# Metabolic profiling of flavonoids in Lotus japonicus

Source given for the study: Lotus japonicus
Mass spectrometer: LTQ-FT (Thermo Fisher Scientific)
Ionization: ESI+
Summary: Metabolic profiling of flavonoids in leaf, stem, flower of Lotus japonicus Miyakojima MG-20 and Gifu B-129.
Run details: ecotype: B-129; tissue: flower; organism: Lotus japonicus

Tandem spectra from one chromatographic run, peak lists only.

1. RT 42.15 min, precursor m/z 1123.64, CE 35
1065.64|1000,
1066.64|669,
1105.64|237,
1067.68|170,
1106.66|148,
994.59|100,
1107.70|58,
1095.67|44,
1037.66|43,
995.59|41

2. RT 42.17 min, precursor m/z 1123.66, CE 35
1065.62|1000,
1066.63|595,
1105.64|240,
1067.66|183,
1106.67|157,
994.61|73,
1107.71|58

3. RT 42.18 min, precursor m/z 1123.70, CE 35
1065.60|1000,
1066.64|711,
1105.64|279,
1067.73|242,
1106.66|162,
994.55|81,
1107.73|61,
995.59|51,
1095.54|42

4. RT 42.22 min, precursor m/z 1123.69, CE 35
1065.65|1000,
1066.66|619,
1105.68|243,
1067.63|179,
1106.71|138,
994.53|85,
1107.73|70,
995.56|47,
1095.61|41

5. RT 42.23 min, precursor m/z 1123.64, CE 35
1065.63|1000,
1066.62|509,
1105.63|229,
1067.72|172,
1106.66|135,
994.55|68,
995.65|44,
1107.71|41

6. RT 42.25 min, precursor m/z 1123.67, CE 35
1065.63|1000,
1066.68|629,
1105.65|239,
1067.78|161,
1106.68|147,
994.58|83,
1107.71|57,
995.60|46

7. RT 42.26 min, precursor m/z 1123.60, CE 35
1065.66|1000,
1066.64|629,
1105.68|242,
1067.65|199,
1106.64|156,
994.61|68,
1107.75|46,
995.64|42,
1095.65|41

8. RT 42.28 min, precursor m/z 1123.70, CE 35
1065.61|1000,
1066.56|618,
1067.67|215,
1105.62|209,
1106.64|141,
994.60|75,
995.63|59,
1107.74|51

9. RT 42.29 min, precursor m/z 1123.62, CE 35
1065.60|1000,
1066.60|605,
1105.62|225,
1067.73|170,
1106.67|147,
994.63|75,
1107.72|45,
995.70|43

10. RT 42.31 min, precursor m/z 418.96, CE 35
287.12|1000

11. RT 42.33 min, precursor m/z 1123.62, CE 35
1065.62|1000,
1066.59|647,
1105.56|264,
1067.69|170,
1106.60|159,
994.57|76,
1107.71|51

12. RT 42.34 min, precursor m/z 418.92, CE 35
287.13|1000

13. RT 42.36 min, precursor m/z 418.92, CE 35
287.09|1000

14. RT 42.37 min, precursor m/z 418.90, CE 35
287.08|1000

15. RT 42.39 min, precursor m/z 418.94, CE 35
287.10|1000

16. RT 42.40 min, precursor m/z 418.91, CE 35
287.11|1000

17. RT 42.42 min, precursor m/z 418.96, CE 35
287.12|1000

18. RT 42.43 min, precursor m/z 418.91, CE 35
287.08|1000

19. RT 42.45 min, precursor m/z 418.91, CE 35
287.11|1000

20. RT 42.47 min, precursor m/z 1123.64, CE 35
1065.61|1000,
1066.65|587,
1105.63|235,
1067.66|193,
1106.68|157,
994.52|64,
1107.69|50,
995.63|47

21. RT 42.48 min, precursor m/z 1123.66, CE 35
1065.62|1000,
1066.62|573,
1105.66|240,
1067.71|217,
1106.65|147,
994.61|78,
1107.66|56,
995.70|45,
1037.66|44

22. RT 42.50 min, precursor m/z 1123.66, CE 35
1065.59|1000,
1066.60|717,
1105.62|232,
1067.71|196,
1106.60|168,
994.64|81,
1107.75|54,
1037.66|51

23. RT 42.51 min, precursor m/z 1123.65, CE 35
1065.65|1000,
1066.66|670,
1105.68|238,
1067.74|202,
1106.72|171,
994.53|74,
995.67|54,
1107.67|52

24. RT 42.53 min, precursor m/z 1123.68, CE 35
1065.58|1000,
1066.62|586,
1105.61|232,
1067.73|202,
1106.58|136,
994.61|74,
1107.61|54,
1037.57|44

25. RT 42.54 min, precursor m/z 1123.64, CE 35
1065.66|1000,
1066.63|582,
1105.67|226,
1067.64|156,
1106.66|143,
994.63|52,
1107.61|42

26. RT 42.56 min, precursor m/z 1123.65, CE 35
1065.62|1000,
1066.66|627,
1105.60|228,
1067.78|171,
1106.68|170,
994.61|64,
995.58|45,
1037.70|40

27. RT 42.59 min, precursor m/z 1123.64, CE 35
1065.65|1000,
1066.65|594,
1105.69|219,
1067.71|172,
1106.68|153,
994.55|80,
1107.68|52

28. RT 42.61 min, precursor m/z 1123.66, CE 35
1065.62|1000,
1066.63|570,
1105.62|246,
1067.63|192,
1106.70|151,
994.59|60,
1107.64|57,
995.63|51

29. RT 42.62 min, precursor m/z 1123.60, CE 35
1065.65|1000,
1066.64|618,
1105.69|241,
1067.63|172,
1106.63|138,
994.54|64,
995.61|47,
1107.62|40

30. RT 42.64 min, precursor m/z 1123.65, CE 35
1065.60|1000,
1066.60|591,
1067.63|204,
1105.68|195,
1106.66|129,
994.62|66,
1107.76|48,
995.58|43

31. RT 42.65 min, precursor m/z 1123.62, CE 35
1065.64|1000,
1066.62|626,
1105.66|240,
1067.72|188,
1106.63|150,
994.56|82,
995.57|51,
1107.66|44,
1037.69|42

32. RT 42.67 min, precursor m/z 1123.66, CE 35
1065.59|1000,
1066.65|689,
1105.63|241,
1106.62|180,
1067.67|179,
994.65|87,
1107.68|57,
863.46|44

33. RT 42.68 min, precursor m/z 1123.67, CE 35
1065.58|1000,
1066.60|620,
1105.58|220,
1067.68|174,
1106.64|161,
994.59|94,
995.62|42

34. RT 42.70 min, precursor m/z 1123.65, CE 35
1065.63|1000,
1066.63|593,
1105.64|217,
1067.70|188,
1106.66|153,
994.54|79,
1107.71|57

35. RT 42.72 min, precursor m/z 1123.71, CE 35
1065.63|1000,
1066.66|608,
1105.68|241,
1067.72|191,
1106.67|152,
994.53|83,
1107.71|57

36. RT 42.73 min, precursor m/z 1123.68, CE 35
1065.62|1000,
1066.63|581,
1105.67|228,
1067.62|181,
1106.62|150,
994.68|73,
1107.75|42,
995.62|41,
1038.67|40

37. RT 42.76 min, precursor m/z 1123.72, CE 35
1065.59|1000,
1066.63|622,
1105.61|235,
1106.66|166,
1067.77|164,
1107.68|70,
994.62|66,
995.58|46

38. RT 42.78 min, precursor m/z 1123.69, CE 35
1065.64|1000,
1066.64|583,
1105.71|239,
1067.72|175,
1106.75|145,
994.61|57,
1107.67|52,
995.65|46

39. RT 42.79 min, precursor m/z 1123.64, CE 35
1065.60|1000,
1066.64|603,
1105.65|226,
1067.77|162,
1106.66|152,
994.56|74,
1107.79|62,
995.55|46

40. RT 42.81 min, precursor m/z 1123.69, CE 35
1065.61|1000,
1066.67|606,
1105.64|209,
1067.71|204,
1106.66|153,
994.57|62,
1107.67|61

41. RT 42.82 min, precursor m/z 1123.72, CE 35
1065.58|1000,
1066.61|597,
1105.65|237,
1067.71|207,
1106.67|145,
994.58|92,
1107.70|52,
995.59|46

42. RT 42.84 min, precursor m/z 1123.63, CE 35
1065.69|1000,
1066.68|594,
1105.65|246,
1067.66|162,
1106.70|133,
994.54|59,
1107.71|51,
1095.67|43,
1037.64|43,
1038.70|40

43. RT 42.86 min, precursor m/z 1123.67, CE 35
1065.60|1000,
1066.63|665,
1105.65|229,
1067.71|198,
1106.69|153,
994.58|74,
1107.74|54,
995.60|45

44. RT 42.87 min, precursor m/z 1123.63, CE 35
1065.59|1000,
1066.65|575,
1105.67|228,
1067.62|202,
1106.69|156,
994.53|70,
1107.87|50,
995.55|40

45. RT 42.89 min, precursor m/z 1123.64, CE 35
1065.61|1000,
1066.64|619,
1105.62|233,
1067.74|157,
1106.65|133,
994.63|72,
1107.76|52,
995.59|43,
1095.63|41

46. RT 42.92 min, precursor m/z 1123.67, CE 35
1065.65|1000,
1066.64|612,
1105.66|240,
1067.62|215,
1106.69|171,
994.61|78,
1095.65|52,
1107.66|44

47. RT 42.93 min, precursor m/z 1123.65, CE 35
1065.65|1000,
1066.66|580,
1105.67|220,
1067.74|199,
1106.67|157,
994.53|70,
1107.73|51,
1095.71|41

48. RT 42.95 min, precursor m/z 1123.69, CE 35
1065.66|1000,
1066.64|588,
1105.68|253,
1067.72|184,
1106.67|144,
994.50|79,
1107.69|56

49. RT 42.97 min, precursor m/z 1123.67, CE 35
1065.66|1000,
1066.66|710,
1105.74|236,
1067.73|199,
1106.72|174,
994.61|80,
1107.76|49,
1095.66|43,
1038.65|43

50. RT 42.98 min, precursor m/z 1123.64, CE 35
1065.62|1000,
1066.65|713,
1105.65|269,
1067.74|192,
1106.65|151,
994.59|78,
1107.70|65,
1037.69|42

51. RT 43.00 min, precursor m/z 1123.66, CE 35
1065.65|1000,
1066.62|642,
1067.73|237,
1105.69|236,
1106.74|144,
994.64|78,
995.56|45,
1107.75|40

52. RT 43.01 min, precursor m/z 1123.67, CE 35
1065.60|1000,
1066.56|640,
1105.64|253,
1067.65|183,
1106.65|149,
994.66|71,
1107.74|43

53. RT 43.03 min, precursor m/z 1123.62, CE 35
1065.60|1000,
1066.60|633,
1105.64|255,
1067.72|179,
1106.67|151,
994.57|79,
995.57|43,
1107.67|41

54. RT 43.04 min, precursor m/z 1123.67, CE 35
1065.60|1000,
1066.61|600,
1105.65|206,
1067.62|189,
1106.60|156,
1107.64|72,
994.64|59,
995.62|47,
1037.63|43

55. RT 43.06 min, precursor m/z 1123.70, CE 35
1065.67|1000,
1066.68|616,
1105.67|222,
1067.67|184,
1106.68|163,
994.61|73,
995.59|50,
1107.76|50

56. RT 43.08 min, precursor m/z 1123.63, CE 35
1065.65|1000,
1066.65|559,
1105.63|221,
1067.72|182,
1106.63|145,
994.58|91,
1095.70|45,
1037.63|43,
1107.68|40

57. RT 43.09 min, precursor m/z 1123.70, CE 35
1065.64|1000,
1066.64|637,
1105.67|257,
1067.63|213,
1106.69|139,
994.58|79,
1107.74|54,
995.57|42

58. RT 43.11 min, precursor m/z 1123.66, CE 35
1065.61|1000,
1066.67|583,
1105.69|229,
1067.66|171,
1106.67|135,
994.61|75,
1107.73|52,
995.59|43

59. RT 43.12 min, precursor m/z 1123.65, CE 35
1065.63|1000,
1066.64|652,
1105.66|247,
1067.75|185,
1106.68|143,
994.58|74,
1107.71|49

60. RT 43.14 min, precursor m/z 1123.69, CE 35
1065.62|1000,
1066.61|642,
1105.65|239,
1067.71|207,
1106.66|149,
994.56|92,
1107.65|77,
995.55|54

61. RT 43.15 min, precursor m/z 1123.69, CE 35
1065.62|1000,
1066.62|498,
1067.58|186,
1105.61|182,
1106.63|150,
994.60|57,
1107.79|53

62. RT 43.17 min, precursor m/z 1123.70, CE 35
1065.62|1000,
1066.65|701,
1105.65|232,
1067.75|205,
1106.66|152,
994.61|85,
1107.70|56,
995.62|42

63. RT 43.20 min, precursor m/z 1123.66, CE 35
1065.67|1000,
1066.62|601,
1105.69|249,
1067.64|198,
1106.64|148,
994.55|60,
1065.04|52,
995.53|49,
1107.59|46,
1037.57|45,
1095.55|42

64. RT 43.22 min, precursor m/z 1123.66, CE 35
1065.64|1000,
1066.65|608,
1105.63|228,
1067.73|201,
1106.76|146,
994.54|75,
1107.84|60,
995.50|53

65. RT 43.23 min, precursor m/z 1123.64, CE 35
1065.64|1000,
1066.65|635,
1105.64|218,
1067.71|203,
1106.62|171,
994.56|74,
1107.67|49

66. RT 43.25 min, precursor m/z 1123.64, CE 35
1065.58|1000,
1066.62|645,
1105.63|257,
1067.65|200,
1106.66|173,
994.56|65,
1107.66|62

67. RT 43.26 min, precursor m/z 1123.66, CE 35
1065.57|1000,
1066.63|623,
1105.61|207,
1067.65|200,
1106.70|146,
994.63|84,
1107.80|51

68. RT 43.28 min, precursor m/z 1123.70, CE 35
1065.65|1000,
1066.66|552,
1105.67|254,
1067.71|199,
1106.73|147,
994.66|68,
1107.82|52,
995.66|40

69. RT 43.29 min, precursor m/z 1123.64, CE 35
1065.67|1000,
1066.62|645,
1105.66|247,
1067.73|223,
1106.67|133,
994.49|72,
1107.72|56,
995.52|45,
1095.64|43

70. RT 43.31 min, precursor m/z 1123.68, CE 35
1065.62|1000,
1066.64|604,
1105.67|232,
1067.62|208,
1106.66|170,
994.59|82,
1107.62|53,
995.57|49

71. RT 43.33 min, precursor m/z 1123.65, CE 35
1065.64|1000,
1066.65|652,
1105.66|239,
1067.64|185,
1106.74|142,
994.58|65,
995.59|53,
1107.85|51

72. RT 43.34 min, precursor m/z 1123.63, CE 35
1065.65|1000,
1066.70|597,
1105.69|211,
1067.65|186,
1106.65|152,
994.54|67,
1107.75|52,
1095.72|45

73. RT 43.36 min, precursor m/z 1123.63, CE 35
1065.66|1000,
1066.66|683,
1105.71|243,
1067.63|212,
1106.69|167,
994.64|74,
995.62|51,
1107.67|40

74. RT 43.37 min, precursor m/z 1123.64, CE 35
1065.67|1000,
1066.67|614,
1105.66|237,
1067.63|166,
1106.68|161,
994.50|80,
1107.75|60,
995.64|47

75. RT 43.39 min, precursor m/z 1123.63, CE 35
1065.60|1000,
1066.67|664,
1105.61|228,
1067.72|187,
1106.65|142,
994.64|72,
1107.73|53,
995.61|51

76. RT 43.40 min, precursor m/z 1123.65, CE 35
1065.61|1000,
1066.59|596,
1105.65|234,
1067.64|182,
1106.66|146,
994.65|77,
1107.75|48,
1095.64|45

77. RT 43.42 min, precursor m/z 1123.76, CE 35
1065.63|1000,
1066.60|600,
1105.61|213,
1067.61|195,
1106.64|134,
994.60|77,
1107.64|54

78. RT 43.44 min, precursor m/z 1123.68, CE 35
1065.66|1000,
1066.65|565,
1105.61|254,
1067.67|214,
1106.67|177,
994.49|58,
1107.76|49,
995.60|44

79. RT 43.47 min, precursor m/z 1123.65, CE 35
1065.60|1000,
1066.61|636,
1105.65|251,
1067.70|185,
1106.68|176,
994.54|69,
1107.78|51,
995.50|45

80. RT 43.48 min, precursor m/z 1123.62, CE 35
1065.66|1000,
1066.63|622,
1105.64|219,
1067.66|176,
1106.68|168,
994.57|72,
995.68|43,
1107.76|41

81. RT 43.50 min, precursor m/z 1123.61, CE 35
1065.64|1000,
1066.66|611,
1067.65|224,
1105.65|206,
1106.69|157,
994.58|73,
995.59|60,
1107.72|42

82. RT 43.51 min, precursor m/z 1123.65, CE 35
1065.58|1000,
1066.62|602,
1105.66|234,
1067.75|183,
1106.64|140,
994.63|90,
1107.73|57

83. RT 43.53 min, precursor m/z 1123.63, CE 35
1065.63|1000,
1066.61|595,
1105.60|202,
1106.57|179,
1067.72|160,
994.59|83,
1107.71|47

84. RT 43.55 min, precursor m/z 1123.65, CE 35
1065.61|1000,
1066.63|564,
1105.61|230,
1067.71|193,
1106.67|156,
994.60|77,
995.54|63,
1107.79|55

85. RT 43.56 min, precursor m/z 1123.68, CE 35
1065.60|1000,
1066.62|631,
1105.62|223,
1067.72|190,
1106.66|179,
1107.76|82,
994.56|69,
995.62|57

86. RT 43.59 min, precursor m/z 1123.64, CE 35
1065.66|1000,
1066.68|618,
1105.63|212,
1067.72|175,
1106.66|161,
994.56|66,
1107.79|46,
995.58|42

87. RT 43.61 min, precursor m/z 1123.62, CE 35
1065.60|1000,
1066.61|595,
1105.66|221,
1067.66|216,
1106.71|175,
994.63|83,
1107.83|50,
1037.61|46,
995.57|42

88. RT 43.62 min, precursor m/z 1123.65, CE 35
1065.66|1000,
1066.65|661,
1105.68|230,
1067.68|181,
1106.69|162,
994.56|76,
995.58|54,
1107.74|49

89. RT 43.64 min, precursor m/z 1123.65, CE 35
1065.66|1000,
1066.64|600,
1105.63|213,
1067.61|176,
1106.62|169,
994.59|69,
1107.64|46,
995.59|46

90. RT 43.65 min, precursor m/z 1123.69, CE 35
1065.66|1000,
1066.64|594,
1105.64|235,
1067.62|193,
1106.66|165,
994.54|86,
1107.80|49,
995.52|46

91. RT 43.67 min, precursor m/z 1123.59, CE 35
1065.64|1000,
1066.65|621,
1105.70|211,
1067.74|197,
1106.61|174,
994.53|67,
1107.67|53,
995.57|51,
1095.67|40
